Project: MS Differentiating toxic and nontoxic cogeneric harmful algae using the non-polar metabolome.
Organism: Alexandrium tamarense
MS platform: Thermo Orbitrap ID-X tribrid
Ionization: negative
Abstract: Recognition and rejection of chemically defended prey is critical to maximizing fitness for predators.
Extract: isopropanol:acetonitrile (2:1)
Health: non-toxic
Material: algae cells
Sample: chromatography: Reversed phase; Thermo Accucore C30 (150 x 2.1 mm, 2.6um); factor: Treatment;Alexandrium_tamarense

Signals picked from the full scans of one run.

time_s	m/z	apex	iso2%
324	728.516	5.7e5	-
324	900.658	5.6e5	30
324	626.536	3.2e5	-
324	1741.104	3.0e5	89
324	843.490	1.9e5	-
324	1832.047	1.4e5	-
324	1354.005	1.3e5	-
324	929.493	4.6e5	21
324	685.505	3.1e5	-
324	173.435	2.7e5	-
324	800.626	2.4e5	-
324	796.503	1.8e5	-
324	1087.507	1.4e5	-
324	1533.054	1.2e5	-
325	991.506	5.4e5	-
325	675.476	5.1e5	38
325	963.500	1.4e5	-
325	1624.049	1.2e5	-
325	987.561	1.1e5	-
325	616.507	1.1e5	-
325	1908.065	5.5e5	-
325	986.513	4.4e5	22
325	1848.044	3.0e5	110
325	924.517	2.3e5	30
325	923.508	1.7e5	-
325	1608.033	1.5e5	-
325	1066.541	1.5e5	-
325	923.517	1.3e5	-
325	1917.031	1.2e5	-
325	746.502	1.2e5	-
325	264.991	1.1e5	-
326	1870.057	2.3e5	-
326	719.483	1.4e5	-
326	1052.530	1.1e5	-
326	1681.094	1.1e5	-
326	1872.057	1.0e5	-
326	818.564	1.0e5	-
326	777.510	1.0e5	-
326	791.545	5.3e5	33
326	916.554	2.1e5	-
